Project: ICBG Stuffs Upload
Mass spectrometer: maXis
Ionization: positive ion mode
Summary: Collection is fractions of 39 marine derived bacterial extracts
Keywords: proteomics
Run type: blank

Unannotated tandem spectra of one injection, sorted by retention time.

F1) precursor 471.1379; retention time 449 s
135.029 <39> 146.100 <100> 149.046 <89> 151.026 <56> 167.052 <35> 172.149 <47> 179.057 <38> 252.978 <57>
270.995 <47> 310.971 <36>

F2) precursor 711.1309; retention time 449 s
371.165 <11> 422.333 <18> 423.344 <8> 540.358 <11> 707.493 <23> 708.496 <29> 709.130 <8> 709.165 <11>
709.487 <19> 711.127 <100>

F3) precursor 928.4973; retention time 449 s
422.338 <11> 423.343 <5> 529.138 <100> 530.140 <62> 531.135 <29> 532.139 <15> 533.142 <4> 925.097 <6>
925.637 <5> 926.650 <5>

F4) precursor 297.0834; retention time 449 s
191.000 <82> 210.990 <49> 225.042 <63> 227.022 <42> 248.991 <100> 265.016 <46> 266.024 <55> 267.000 <66>
281.054 <52> 283.034 <66>

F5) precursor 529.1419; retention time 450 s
130.158 <23> 149.045 <14> 172.149 <31> 173.156 <30> 223.072 <14> 246.171 <13> 285.005 <12> 330.953 <27>
344.985 <14> 529.136 <100>

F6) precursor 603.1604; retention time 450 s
116.099 <14> 149.048 <18> 161.136 <14> 346.971 <16> 402.974 <11> 543.054 <17> 600.431 <16> 601.364 <19>
601.414 <22> 603.156 <100>

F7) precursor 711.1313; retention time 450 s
225.046 <6> 311.243 <6> 313.230 <6> 371.158 <8> 423.343 <6> 707.484 <26> 707.597 <8> 708.491 <29>
709.491 <12> 711.127 <100>

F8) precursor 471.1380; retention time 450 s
135.028 <21> 146.100 <100> 149.047 <27> 151.024 <22> 167.057 <27> 169.037 <20> 252.979 <26> 268.976 <21>
340.339 <23> 382.354 <33>

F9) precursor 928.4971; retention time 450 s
371.155 <5> 422.333 <13> 529.139 <100> 530.137 <54> 531.137 <27> 532.142 <9> 533.133 <6> 759.501 <5>
925.643 <6>

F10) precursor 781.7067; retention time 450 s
172.152 <6> 381.281 <4> 382.350 <100> 383.352 <38> 384.354 <6> 422.342 <11>

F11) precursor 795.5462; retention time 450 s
172.151 <16> 190.163 <5> 382.350 <100> 383.349 <18> 400.359 <49> 401.360 <9> 422.342 <5> 793.568 <6>
795.544 <23>

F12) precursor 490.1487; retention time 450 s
149.044 <91> 324.982 <55> 327.002 <39> 342.014 <32> 342.998 <39> 345.007 <38> 359.022 <64> 422.345 <34>
487.361 <93> 488.359 <100>

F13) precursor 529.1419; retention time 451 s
130.157 <15> 131.164 <16> 149.045 <20> 172.150 <23> 227.041 <11> 246.170 <23> 324.995 <11> 330.962 <10>
526.339 <11> 529.138 <100>

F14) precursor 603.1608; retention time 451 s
133.082 <9> 172.152 <16> 208.026 <7> 239.086 <10> 419.993 <7> 430.704 <7> 443.035 <8> 601.171 <7>
601.453 <13> 603.156 <100>

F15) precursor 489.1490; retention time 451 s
149.046 <49> 167.054 <20> 326.996 <24> 341.015 <27> 343.004 <26> 345.012 <23> 359.024 <37> 360.029 <19>
361.024 <18> 487.361 <100>

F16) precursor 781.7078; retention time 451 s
379.258 <6> 381.277 <5> 382.349 <100> 383.352 <27> 384.355 <8> 422.342 <14>

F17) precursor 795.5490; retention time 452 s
172.150 <14> 382.350 <100> 383.352 <13> 400.359 <54> 401.363 <13> 795.542 <20>

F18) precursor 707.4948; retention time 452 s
172.148 <8> 267.267 <5> 415.042 <5> 422.343 <14> 423.347 <7> 704.440 <5> 704.509 <5> 705.170 <6>
705.504 <14> 707.492 <100>

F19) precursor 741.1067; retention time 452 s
172.150 <19> 382.348 <20> 737.491 <22> 737.988 <49> 738.135 <53> 738.471 <41> 738.981 <43> 739.139 <55>
739.478 <38> 741.102 <100>

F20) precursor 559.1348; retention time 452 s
219.177 <45> 223.064 <100> 225.043 <99> 226.054 <55> 234.140 <60> 291.023 <49> 399.009 <50> 544.045 <60>
557.442 <77> 559.130 <56>

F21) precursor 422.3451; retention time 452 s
95.088 <7> 112.131 <8> 153.025 <7> 204.157 <7> 252.989 <8> 267.005 <9> 284.208 <7> 298.960 <8>
400.354 <7> 422.341 <100>

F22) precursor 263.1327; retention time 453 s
131.852 <29> 151.024 <58> 167.056 <41> 194.994 <43> 209.073 <56> 211.031 <42> 223.060 <100> 224.057 <32>
225.080 <41> 229.005 <30>

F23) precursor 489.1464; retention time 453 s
149.044 <49> 150.048 <23> 167.052 <26> 324.984 <21> 341.016 <29> 342.998 <23> 345.011 <32> 346.013 <23>
359.026 <43> 487.359 <100>

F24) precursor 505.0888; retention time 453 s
147.065 <31> 149.044 <56> 167.055 <34> 225.041 <48> 400.981 <79> 401.981 <40> 402.967 <60> 404.967 <30>
418.995 <100> 502.382 <31>

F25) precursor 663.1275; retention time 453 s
172.152 <59> 382.350 <46> 390.965 <36> 618.220 <34> 660.098 <50> 660.484 <43> 660.767 <51> 661.421 <31>
661.478 <68> 663.118 <100>

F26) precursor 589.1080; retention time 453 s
203.124 <61> 223.063 <100> 224.055 <81> 335.250 <68> 347.013 <60> 387.973 <68> 487.316 <69> 531.113 <71>
587.432 <75> 589.112 <75>

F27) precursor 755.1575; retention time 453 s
353.262 <21> 355.282 <64> 382.346 <49> 384.348 <25> 751.520 <58> 752.515 <62> 753.203 <22> 753.438 <34>
753.520 <32> 755.149 <100>

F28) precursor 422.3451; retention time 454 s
146.925 <6> 171.147 <7> 193.163 <6> 282.070 <8> 337.184 <7> 382.349 <7> 385.265 <6> 406.340 <6>
417.913 <7> 422.342 <100>

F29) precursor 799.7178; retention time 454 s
172.151 <10> 190.161 <6> 382.350 <100> 383.351 <28> 384.351 <6> 400.360 <54> 401.362 <18> 402.360 <9>

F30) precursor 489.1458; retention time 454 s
133.049 <38> 149.044 <33> 219.115 <40> 245.128 <31> 324.996 <35> 341.016 <55> 345.007 <32> 359.027 <71>
422.341 <29> 487.363 <100>

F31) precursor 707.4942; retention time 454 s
172.150 <18> 281.054 <6> 305.243 <6> 311.253 <8> 382.347 <5> 415.036 <5> 422.340 <18> 704.777 <6>
705.509 <16> 707.493 <100>

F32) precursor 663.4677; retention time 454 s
149.045 <7> 172.153 <13> 184.068 <4> 382.350 <4> 579.084 <4> 659.931 <6> 660.437 <5> 661.376 <4>
661.485 <12> 663.463 <100>

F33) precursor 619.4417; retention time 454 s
93.030 <6> 149.044 <10> 179.004 <7> 225.083 <10> 300.932 <9> 458.495 <7> 617.384 <7> 617.453 <26>
617.562 <7> 619.437 <100>

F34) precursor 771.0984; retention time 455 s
172.149 <15> 223.060 <16> 369.304 <15> 371.158 <74> 372.166 <23> 374.300 <34> 375.280 <18> 382.349 <16>
422.341 <18> 771.097 <100>

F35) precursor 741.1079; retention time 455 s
382.350 <29> 422.342 <25> 737.981 <38> 738.142 <47> 738.477 <31> 738.796 <21> 739.126 <43> 739.451 <20>
739.498 <19> 741.100 <100>

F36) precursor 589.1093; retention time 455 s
153.123 <71> 172.154 <73> 223.065 <95> 256.267 <71> 325.374 <68> 477.365 <87> 586.374 <78> 587.177 <72>
587.401 <96> 587.480 <100>

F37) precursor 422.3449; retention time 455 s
129.086 <5> 149.042 <10> 155.009 <5> 172.149 <6> 256.319 <5> 282.271 <5> 379.413 <5> 382.348 <5>
388.072 <5> 422.342 <100>

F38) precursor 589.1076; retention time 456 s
133.048 <59> 147.067 <49> 149.041 <61> 171.067 <45> 283.100 <48> 300.306 <45> 393.939 <45> 587.388 <75>
587.427 <100> 589.107 <75>

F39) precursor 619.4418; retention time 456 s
149.043 <4> 211.029 <5> 225.046 <4> 332.989 <4> 343.010 <4> 382.352 <6> 414.344 <4> 506.307 <5>
617.462 <10> 619.436 <100>

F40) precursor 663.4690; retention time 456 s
149.043 <8> 172.154 <13> 382.342 <6> 644.423 <4> 645.398 <5> 660.420 <5> 660.781 <5> 661.182 <5>
661.471 <12> 663.465 <100>

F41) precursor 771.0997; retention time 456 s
371.160 <35> 372.161 <20> 374.301 <42> 375.294 <32> 376.318 <21> 382.349 <35> 383.346 <19> 422.339 <22>
767.492 <15> 771.093 <100>

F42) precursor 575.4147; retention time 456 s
148.123 <8> 173.153 <8> 229.008 <7> 246.166 <9> 281.069 <7> 572.539 <9> 573.159 <10> 573.433 <11>
573.525 <8> 575.414 <100>

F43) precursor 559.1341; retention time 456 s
144.092 <41> 207.028 <57> 225.044 <53> 234.135 <70> 285.026 <75> 299.067 <99> 344.971 <44> 430.360 <47>
557.346 <57> 559.127 <100>

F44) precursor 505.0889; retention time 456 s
149.046 <100> 167.054 <54> 211.027 <42> 324.982 <41> 344.988 <42> 359.028 <75> 400.985 <74> 402.962 <65>
418.995 <98> 419.998 <61>

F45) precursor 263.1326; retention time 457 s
120.945 <41> 154.032 <35> 173.003 <40> 175.096 <34> 186.109 <39> 192.106 <39> 207.033 <70> 223.063 <100>
227.023 <53> 261.147 <37>

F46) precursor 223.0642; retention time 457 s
118.999 <20> 151.027 <37> 169.031 <30> 178.961 <24> 189.026 <37> 190.999 <100> 192.003 <52> 207.030 <69>
209.011 <63> 214.982 <19>

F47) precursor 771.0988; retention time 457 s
368.332 <18> 369.294 <17> 371.158 <65> 374.300 <47> 375.275 <28> 375.316 <24> 376.317 <17> 422.345 <14>
423.338 <18> 771.093 <100>

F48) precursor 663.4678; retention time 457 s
172.151 <8> 174.142 <6> 210.213 <6> 255.227 <6> 265.182 <7> 315.129 <7> 660.090 <10> 660.432 <10>
661.477 <13> 663.464 <100>

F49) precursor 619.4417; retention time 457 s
161.083 <3> 226.045 <4> 276.190 <3> 298.146 <3> 338.184 <3> 456.305 <3> 596.132 <4> 616.376 <4>
617.464 <12> 619.438 <100>

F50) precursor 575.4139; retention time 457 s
167.056 <7> 172.148 <6> 232.103 <6> 248.144 <6> 265.011 <6> 530.435 <6> 573.182 <8> 573.443 <12>
573.704 <5> 575.413 <100>

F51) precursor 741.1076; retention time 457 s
173.154 <18> 382.347 <27> 737.443 <18> 737.484 <19> 738.140 <36> 738.476 <45> 738.981 <37> 739.144 <57>
739.485 <18> 741.100 <100>

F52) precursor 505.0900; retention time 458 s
149.046 <100> 150.044 <43> 359.022 <53> 400.982 <83> 401.984 <35> 402.969 <36> 403.969 <42> 404.956 <32>
418.995 <82> 419.987 <41>

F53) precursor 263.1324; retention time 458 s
133.022 <44> 134.945 <47> 134.978 <42> 186.989 <54> 191.153 <40> 194.995 <41> 211.027 <40> 223.060 <100>
223.086 <40> 227.030 <40>

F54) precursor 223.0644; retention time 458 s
119.000 <15> 133.016 <20> 151.026 <39> 191.003 <52> 191.996 <18> 207.030 <44> 209.011 <100> 209.040 <27>
210.011 <17> 213.004 <18>

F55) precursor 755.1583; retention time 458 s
382.347 <54> 383.351 <21> 384.341 <16> 400.365 <45> 401.366 <25> 422.344 <15> 594.925 <15> 753.198 <24>
753.436 <53> 755.151 <100>

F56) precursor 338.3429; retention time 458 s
109.068 <59> 110.094 <53> 115.060 <56> 135.116 <100> 157.065 <57> 236.951 <73> 251.271 <55> 270.987 <93>
283.028 <58> 285.049 <67>

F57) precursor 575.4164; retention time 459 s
172.151 <11> 202.113 <4> 257.034 <5> 355.369 <5> 427.322 <6> 488.071 <6> 573.160 <6> 573.429 <14>
573.525 <7> 575.412 <100>

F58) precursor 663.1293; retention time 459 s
149.045 <25> 172.150 <96> 174.145 <37> 246.162 <28> 383.355 <25> 660.094 <25> 660.422 <70> 660.476 <25>
661.105 <42> 661.480 <100>

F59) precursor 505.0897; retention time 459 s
149.043 <100> 341.017 <43> 342.995 <39> 359.030 <45> 400.982 <51> 401.980 <38> 402.969 <47> 403.971 <34>
418.992 <35> 419.993 <71>

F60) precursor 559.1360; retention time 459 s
200.088 <27> 225.043 <58> 304.146 <27> 326.965 <28> 382.355 <28> 424.348 <24> 427.191 <29> 430.344 <41>
544.453 <25> 559.132 <100>
